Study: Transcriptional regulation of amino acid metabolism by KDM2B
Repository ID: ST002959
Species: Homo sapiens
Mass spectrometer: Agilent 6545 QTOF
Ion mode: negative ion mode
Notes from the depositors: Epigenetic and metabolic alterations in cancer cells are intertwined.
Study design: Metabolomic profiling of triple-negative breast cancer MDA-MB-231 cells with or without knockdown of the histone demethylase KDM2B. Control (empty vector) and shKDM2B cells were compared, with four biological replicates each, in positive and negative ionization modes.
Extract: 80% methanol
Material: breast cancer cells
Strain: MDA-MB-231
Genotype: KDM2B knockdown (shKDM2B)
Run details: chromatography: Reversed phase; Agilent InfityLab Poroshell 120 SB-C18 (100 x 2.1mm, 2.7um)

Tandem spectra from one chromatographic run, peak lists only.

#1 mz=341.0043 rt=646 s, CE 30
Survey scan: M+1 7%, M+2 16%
• 108.8669 28
• 113.0236 48
• 216.9901 751
• 217.9914 41
• 232.9858 47
• 236.9966 999
• 238.0002 34
• 257.0029 158
• 260.9798 83
• 280.9839 62
• 283.1361 27
• 283.3486 33
• 300.9927 49

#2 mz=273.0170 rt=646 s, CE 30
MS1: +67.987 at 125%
• 116.9946 79
• 129.0199 241
• 130.0167 256
• 131.0123 93
• 143.0349 147
• 144.0314 162
• 166.9918 156
• 169.0075 999
• 180.9877 144
• 189.0139 570
• 192.9900 270
• 204.9882 215
• 208.9818 179
• 212.9960 297
• 228.8850 126
• 230.0555 189
• 232.9858 789
• 252.9876 411

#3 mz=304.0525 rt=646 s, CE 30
• 130.0153 189
• 131.0123 83
• 154.9915 162
• 170.9858 70
• 172.0297 145
• 173.0268 902
• 174.0243 999
• 175.0194 253
• 178.9928 62
• 181.0085 162
• 194.9889 69
• 198.9984 191
• 201.0132 159
• 214.9913 74
• 216.9875 113
• 219.0054 78
• 220.9836 320
• 240.9883 81
• 242.0385 81
• 243.0309 100
• 244.9819 287
• 261.0438 201
• 262.0387 82
• 264.9924 202
• 286.0412 584
• 287.0389 764

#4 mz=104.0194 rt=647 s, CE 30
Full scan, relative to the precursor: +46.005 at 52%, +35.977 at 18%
• 50.1865 848
• 53.1883 998
• 54.5437 999
• 63.1965 938
• 74.3866 931

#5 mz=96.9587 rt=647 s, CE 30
• 78.9574 644
• 79.9557 34
• 96.9584 999

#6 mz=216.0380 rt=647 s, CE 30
• 72.9432 33
• 85.0118 28
• 86.0086 118
• 87.0052 42
• 118.0824 28
• 146.9863 47
• 149.0013 27
• 154.1313 49
• 157.8622 26
• 166.9918 34
• 171.0303 31
• 176.9949 52
• 194.9889 34
• 197.0006 58
• 198.1200 65
• 216.0386 999

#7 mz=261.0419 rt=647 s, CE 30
• 129.0198 264
• 130.0167 999
• 131.0123 584
• 216.0383 26
• 217.0358 145
• 218.0311 254
• 219.0267 31
• 220.9830 21
• 242.0349 22
• 243.0307 98
• 244.0294 81
• 261.0434 89

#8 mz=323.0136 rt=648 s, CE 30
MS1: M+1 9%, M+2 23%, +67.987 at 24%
• 55.8913 56
• 70.9040 120
• 178.9928 128
• 192.9900 202
• 198.9983 979
• 214.9943 99
• 216.9905 88
• 219.0053 999
• 222.9813 110
• 234.9990 100
• 239.0099 239
• 242.9878 282
• 262.9948 244
• 282.9825 264

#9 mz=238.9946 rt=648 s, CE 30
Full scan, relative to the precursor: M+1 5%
• 71.0691 249
• 108.9900 343
• 130.9924 123
• 132.9889 367
• 138.9496 74
• 146.9846 150
• 154.9915 724
• 170.9858 999
• 174.9974 331
• 178.9928 225
• 193.9164 71
• 194.9114 88
• 195.1387 147
• 198.9825 905
• 210.9179 82
• 218.9870 751
• 219.9925 100
• 221.0236 101
• 238.9941 343

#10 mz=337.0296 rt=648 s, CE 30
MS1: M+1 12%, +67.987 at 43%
• 117.9984 92
• 146.9390 251
• 166.9918 144
• 186.0018 97
• 186.9971 138
• 193.0078 642
• 204.9880 442
• 213.0141 624
• 230.9884 130
• 232.9864 999
• 252.9901 374
• 256.9833 195
• 276.9884 172

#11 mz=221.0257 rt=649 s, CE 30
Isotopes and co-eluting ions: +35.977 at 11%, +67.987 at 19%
• 87.9238 106
• 89.0034 55
• 92.9947 112
• 99.9244 57
• 103.9193 318
• 113.0008 90
• 115.9194 110
• 118.0836 46
• 118.8984 65
• 121.1002 40
• 131.0123 88
• 132.9582 55
• 134.8927 74
• 137.0005 155
• 145.0285 56
• 154.9915 417
• 174.0241 364
• 175.0193 999
• 176.0185 153
• 176.9480 77
• 181.0085 92
• 181.8824 41
• 184.8784 105
• 185.8743 373
• 192.9900 79
• 200.9970 83
• 203.0149 59

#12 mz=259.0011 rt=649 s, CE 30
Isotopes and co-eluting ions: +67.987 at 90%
• 72.9438 28
• 102.9472 50
• 128.0232 202
• 129.0198 999
• 130.0166 773
• 131.0123 140
• 146.9371 260
• 154.9912 245
• 155.1069 35
• 168.9909 52
• 170.9879 36
• 174.9975 486
• 188.9970 42
• 192.9900 90
• 195.0044 71
• 199.0011 108
• 215.0421 53
• 216.0386 229
• 217.0326 166
• 218.9870 87
• 230.9850 45
• 238.9924 105
• 241.0380 36
• 242.0341 168

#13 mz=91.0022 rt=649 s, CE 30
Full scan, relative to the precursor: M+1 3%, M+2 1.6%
• 61.9668 352
• 70.9987 999
• 88.6785 328

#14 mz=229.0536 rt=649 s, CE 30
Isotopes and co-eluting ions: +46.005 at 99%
• 55.9226 10
• 59.0125 15
• 92.9947 65
• 95.9503 28
• 98.9173 11
• 99.9244 35
• 112.9849 26
• 142.9911 45
• 161.0011 14
• 180.9877 27
• 183.1383 20
• 185.8743 91
• 188.9970 47
• 205.0271 12
• 209.0019 70
• 211.8712 16
• 229.0527 999

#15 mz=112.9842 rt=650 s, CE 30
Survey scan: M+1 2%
• 68.9942 999
• 112.9849 46

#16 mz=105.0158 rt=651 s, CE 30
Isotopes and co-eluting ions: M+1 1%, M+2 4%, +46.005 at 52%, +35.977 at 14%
• 70.6144 999

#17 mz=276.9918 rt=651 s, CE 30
• 55.9314 23
• 130.0165 320
• 131.0122 999
• 144.0309 120
• 145.0283 458
• 146.0109 42
• 187.0262 24
• 188.9970 21
• 192.9898 703
• 212.9959 96
• 216.9903 116
• 219.0269 21
• 232.0468 137
• 233.0427 235
• 236.9975 106
• 244.0257 39
• 245.0231 32
• 256.9833 54
• 258.0415 36
• 259.0391 57
• 268.9184 22

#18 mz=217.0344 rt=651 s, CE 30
• 56.0605 6
• 73.8937 5
• 85.0125 9
• 86.0085 68
• 87.0049 56
• 99.9244 6
• 112.9849 10
• 130.0167 9
• 131.0123 12
• 144.0314 15
• 145.0268 6
• 146.9863 12
• 149.0013 8
• 152.9960 18
• 171.0303 18
• 172.0274 51
• 176.9971 17
• 188.9033 6
• 197.0032 28
• 199.0224 20
• 200.0192 39
• 217.0330 999

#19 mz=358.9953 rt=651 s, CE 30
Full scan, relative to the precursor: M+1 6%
• 112.9234 28
• 215.0122 45
• 225.8028 32
• 242.9877 33
• 254.9861 999
• 255.9898 67
• 274.9925 112
• 314.0320 75
• 315.0266 33
• 338.9897 34

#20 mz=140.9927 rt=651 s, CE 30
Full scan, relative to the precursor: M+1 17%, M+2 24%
• 68.5163 881
• 84.6619 972
• 86.6392 999
• 89.5635 981
• 125.2513 896

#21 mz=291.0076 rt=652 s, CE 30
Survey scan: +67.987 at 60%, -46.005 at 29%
• 54.9131 49
• 129.0199 82
• 130.0162 309
• 131.0121 286
• 144.0314 87
• 145.0285 170
• 166.9918 135
• 177.1447 43
• 180.9900 59
• 186.9970 999
• 204.9882 114
• 207.0044 473
• 210.9819 110
• 211.8537 55
• 217.0360 131
• 218.0311 120
• 223.0003 69
• 227.0113 105
• 230.9864 244
• 245.0231 67
• 250.9944 110
• 261.0438 55
• 270.9798 116

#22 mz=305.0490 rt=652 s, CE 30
• 72.9426 28
• 108.9898 33
• 110.0913 24
• 123.8891 27
• 129.0185 37
• 130.0155 152
• 131.0123 106
• 154.9915 101
• 172.0318 33
• 173.0269 421
• 174.0244 999
• 175.0195 548
• 178.9928 30
• 181.0062 146
• 192.9874 34
• 197.0033 25
• 201.0134 132
• 204.9910 42
• 214.9943 31
• 216.9905 84
• 220.9840 179
• 224.9972 60
• 243.0309 73
• 244.0250 131
• 244.9833 161
• 261.0405 125
• 262.0386 171
• 264.9909 134
• 284.9980 52
• 286.0413 103
• 287.0394 535
• 288.0339 447
• 300.0292 24

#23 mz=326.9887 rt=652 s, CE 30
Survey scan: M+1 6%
• 92.9939 41
• 179.0109 23
• 203.0122 29
• 223.0192 23
• 229.2336 20
• 242.9873 999
• 243.9896 31
• 266.9880 68
• 285.0938 24
• 286.9981 26
• 306.9797 29

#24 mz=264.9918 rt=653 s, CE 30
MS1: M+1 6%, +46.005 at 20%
• 68.9943 510
• 112.9837 999
• 130.9910 115
• 133.0164 43
• 176.9971 20
• 194.9888 83
• 204.9910 23
• 216.9905 29
• 218.0311 32
• 219.0277 49
• 224.9972 30
• 244.9823 65
• 264.9909 69

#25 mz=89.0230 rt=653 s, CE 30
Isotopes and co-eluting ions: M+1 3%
• 52.9075 32
• 60.9915 42
• 71.9235 59
• 89.0233 999

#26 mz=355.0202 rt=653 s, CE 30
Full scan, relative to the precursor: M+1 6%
• 56.0108 39
• 87.0075 41
• 131.0735 45
• 190.9916 84
• 204.9880 255
• 210.9993 647
• 231.0051 999
• 234.9819 54
• 242.9841 46
• 251.0136 305
• 254.9904 135
• 270.9798 112
• 274.9968 112
• 295.0061 51

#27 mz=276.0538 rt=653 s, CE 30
• 72.9449 24
• 129.0199 60
• 130.0166 678
• 131.0123 999
• 143.0349 37
• 144.0313 301
• 145.0284 446
• 146.0109 29
• 157.0824 22
• 158.9875 20
• 170.9879 23
• 192.9899 444
• 208.1476 22
• 212.9960 53
• 216.9905 46
• 231.0516 71
• 232.0473 232
• 233.0425 131
• 236.9969 73
• 244.0294 42
• 245.0231 27
• 254.9856 93
• 255.9897 22
• 257.0458 36
• 258.0419 91
• 259.0391 33
• 276.0556 95

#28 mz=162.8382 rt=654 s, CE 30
• 92.9939 32
• 99.9282 16
• 118.9907 229
• 142.9911 83
• 153.9953 15
• 162.8380 999

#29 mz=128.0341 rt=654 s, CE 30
• 57.2213 238
• 70.4363 971
• 93.2461 265
• 128.0345 999

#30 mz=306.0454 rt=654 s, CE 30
• 70.0699 101
• 92.9947 69
• 112.9837 24
• 129.0199 25
• 130.0155 139
• 131.0123 173
• 154.9915 44
• 158.9875 41
• 173.0265 138
• 174.0243 950
• 175.0193 999
• 178.9905 30
• 181.0085 48
• 182.9856 33
• 187.1087 23
• 193.0306 30
• 201.0132 33
• 202.9930 27
• 216.9905 65
• 218.0311 51
• 219.0269 31
• 220.9831 89
• 224.9972 49
• 226.9951 49
• 242.9876 106
• 244.0287 135
• 244.9831 50
• 246.9994 24
• 261.0397 63
• 262.0384 179
• 263.0353 71
• 264.9883 53
• 266.9880 80
• 287.0396 238
• 288.0336 684
• 289.0328 249
